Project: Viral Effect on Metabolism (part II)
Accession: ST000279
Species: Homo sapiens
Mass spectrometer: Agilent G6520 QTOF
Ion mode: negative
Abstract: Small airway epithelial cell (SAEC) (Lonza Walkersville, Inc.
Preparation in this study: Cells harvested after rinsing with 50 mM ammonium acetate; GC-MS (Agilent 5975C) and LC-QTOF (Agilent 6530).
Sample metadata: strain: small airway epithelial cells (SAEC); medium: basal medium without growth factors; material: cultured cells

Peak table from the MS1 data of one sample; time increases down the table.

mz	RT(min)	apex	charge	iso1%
415.274	15.33	1.3e3	-	-
334.145	15.33	1.3e3	-	-
313.052	15.35	1.7e3	-	-
583.344	15.35	1.6e3	-	-
134.973	15.35	1.6e3	-	-
277.052	15.35	1.5e3	-	-
232.925	15.36	3.6e3	-	-
450.310	15.36	1.8e3	-	-
418.249	15.36	1.4e3	-	-
380.979	15.36	1.1e3	-	-
271.026	15.38	2.4e3	-	-
218.068	15.38	1.5e3	-	-
325.171	15.38	1.5e3	-	-
293.177	15.38	1.3e3	-	-
249.027	15.40	3.5e3	-	-
253.070	15.40	2.3e3	-	-
344.011	15.40	1.8e3	-	-
271.080	15.40	1.5e3	-	-
444.247	15.40	1.3e3	-	-
262.076	15.40	1.2e3	-	-
471.263	15.41	1.4e3	-	-
365.111	15.41	1.1e3	-	-
365.229	15.43	1.9e3	-	-
351.095	15.43	1.5e3	-	-
430.246	15.43	1.5e3	-	-
241.216	15.43	1.3e3	-	-
174.053	15.45	3.6e3	-	-
286.101	15.45	1.4e3	-	-
215.037	15.45	1.3e3	-	-
263.040	15.45	1.3e3	-	-
189.059	15.45	1.3e3	-	-
511.285	15.45	1.3e3	-	-
490.302	15.45	1.3e3	-	-
272.152	15.45	1.1e3	-	-
130.993	15.46	3.7e3	-	-
253.069	15.46	2.2e3	-	-
418.256	15.46	1.4e3	-	-
211.059	15.46	1.1e3	-	-
613.139	15.48	1.5e3	-	-
180.993	15.48	1.5e3	-	-
517.289	15.48	1.4e3	-	-
423.279	15.48	1.4e3	-	-
288.975	15.48	1.3e3	-	-
565.323	15.51	1.3e3	-	-
186.979	15.51	1.2e3	-	-
129.020	15.53	2.9e3	-	-
354.052	15.53	2.5e3	-	-
173.084	15.53	1.9e3	-	-
145.051	15.53	1.6e3	-	-
583.347	15.53	1.2e3	-	-
300.049	15.55	1.7e3	-	-
117.018	15.56	3.4e3	-	-
152.046	15.56	3.3e3	-	-
329.035	15.56	1.6e3	-	-
236.990	15.56	1.3e3	-	-
375.028	15.56	1.2e3	-	-
71.014	15.60	3.3e3	-	-
168.012	15.60	1.6e3	-	-
234.048	15.60	1.3e3	-	-
212.000	15.63	3.0e3	-	-
68.051	15.65	3.0e3	-	-
329.032	15.65	1.4e3	-	-
249.983	15.65	1.4e3	-	-
347.008	15.65	1.1e3	-	-
154.087	15.66	2.0e3	-	-
280.987	15.68	1.3e3	-	-
232.063	15.70	1.3e3	-	-
471.267	15.70	1.2e3	-	-
337.236	15.71	1.4e3	-	-
328.060	15.71	1.2e3	-	-
650.036	15.73	2.5e3	-	-
302.533	15.75	2.5e3	-	-
171.007	15.75	2.4e3	-	-
644.028	15.76	2.6e3	1	24
287.028	15.76	1.9e3	-	-
365.230	15.76	1.9e3	-	-
192.070	15.76	1.5e3	-	-
666.009	15.78	1.3e3	-	-
271.027	15.80	1.7e3	-	-
220.066	15.80	1.6e3	-	-
553.076	15.80	1.5e3	-	-
274.051	15.80	1.2e3	-	-
215.036	15.80	1.2e3	-	-
289.036	15.81	3.8e3	-	-
264.040	15.81	3.2e3	-	-
138.981	15.81	2.5e3	-	-
531.093	15.81	1.9e3	-	-
514.299	15.81	1.7e3	-	-
215.966	15.81	1.7e3	-	-
176.930	15.81	1.6e3	-	-
269.031	15.81	1.5e3	-	-
547.052	15.81	1.3e3	-	-
312.985	15.81	1.2e3	-	-
267.045	15.81	1.2e3	-	-
78.960	15.81	1.2e3	-	-
525.071	15.83	1.9e3	-	-
535.040	15.83	1.3e3	-	-
271.082	15.83	1.3e3	-	-
193.983	15.85	3.3e3	-	-
171.067	15.85	3.1e3	-	-
265.144	15.85	3.0e3	-	-
162.968	15.85	1.6e3	-	-
363.010	15.85	1.5e3	-	-
160.962	15.85	1.5e3	-	-
624.986	15.85	1.4e3	-	-
138.979	15.86	2.1e3	-	-
363.013	15.86	1.7e3	-	-
384.989	15.86	1.6e3	-	-
356.991	15.86	1.5e3	-	-
603.003	15.88	3.4e3	1	24
609.010	15.88	2.8e3	1	28
134.917	15.88	1.5e3	-	-
256.015	15.90	1.3e3	-	-
330.986	15.91	1.3e3	-	-
445.282	15.91	1.2e3	-	-
288.951	15.95	1.4e3	-	-
156.950	15.96	1.7e3	-	-
291.097	15.96	1.2e3	-	-
469.043	15.98	1.9e3	-	-
463.035	16.00	1.6e3	-	-
583.347	16.00	1.6e3	-	-
304.061	16.00	1.5e3	-	-
477.330	16.00	1.4e3	-	-
155.947	16.01	1.8e3	-	-
263.037	16.01	1.3e3	-	-
186.997	16.03	1.7e3	-	-
418.250	16.03	1.4e3	-	-
269.045	16.05	1.3e3	-	-
423.274	16.06	1.3e3	-	-
418.254	16.06	1.3e3	-	-
275.099	16.08	1.8e3	-	-
487.276	16.08	1.5e3	-	-
430.250	16.08	1.4e3	-	-
495.271	16.08	1.2e3	-	-
345.010	16.11	1.5e3	-	-
180.995	16.13	1.4e3	-	-
133.001	16.13	1.3e3	-	-
384.011	16.15	1.7e3	-	-
275.103	16.16	1.3e3	-	-
534.059	16.23	1.1e3	-	-
375.008	16.26	1.2e3	-	-
226.993	16.30	3.1e3	-	-
249.013	16.30	2.4e3	-	-
292.967	16.30	1.9e3	-	-
369.005	16.30	1.6e3	-	-
242.967	16.31	1.8e3	-	-
308.940	16.33	1.2e3	-	-
265.040	16.38	1.6e3	-	-
210.914	16.40	1.3e3	-	-
241.215	16.43	1.4e3	-	-
215.036	16.43	1.3e3	-	-
565.322	16.43	1.3e3	-	-
588.073	16.46	1.2e3	-	-
381.184	16.48	1.5e3	-	-
423.275	16.48	1.4e3	-	-
604.067	16.51	2.2e3	1	21
474.285	16.51	1.5e3	-	-
176.930	16.53	1.2e3	-	-
132.998	16.55	1.8e3	-	-
445.288	16.55	1.6e3	-	-
199.170	16.55	1.2e3	-	-
477.330	16.60	1.4e3	-	-
156.951	16.61	1.8e3	-	-
609.353	16.61	1.5e3	-	-
499.280	16.61	1.2e3	-	-
505.261	16.63	1.4e3	-	-
118.953	16.65	1.6e3	-	-
430.247	16.65	1.3e3	-	-
216.923	16.68	1.2e3	-	-
196.931	16.70	1.2e3	-	-
234.919	16.70	1.2e3	-	-
78.960	16.71	2.3e3	-	-
291.033	16.71	1.6e3	-	-
295.002	16.71	1.3e3	-	-
477.321	16.71	1.2e3	-	-
230.990	16.73	1.3e3	-	-
531.272	16.75	1.6e3	-	-
419.270	16.75	1.5e3	-	-
181.012	16.76	2.2e3	-	-
365.232	16.78	1.8e3	-	-
137.026	16.78	1.6e3	-	-
118.952	16.78	1.5e3	-	-
633.126	16.81	2.6e3	1	39
317.061	16.81	1.2e3	-	-
516.313	16.83	1.2e3	-	-
156.952	16.85	1.9e3	-	-
514.295	16.85	1.3e3	-	-
471.266	16.86	1.2e3	-	-
582.369	16.91	2.8e3	-	-
176.932	16.93	1.5e3	-	-
210.915	16.96	1.3e3	-	-
477.323	16.96	1.2e3	-	-
463.292	17.00	2.1e3	-	-
365.233	17.00	2.0e3	-	-
176.928	17.03	1.3e3	-	-
253.216	17.03	1.2e3	-	-
384.031	17.05	1.5e3	-	-
291.100	17.05	1.4e3	-	-
517.285	17.06	1.3e3	-	-
436.284	17.06	1.2e3	-	-
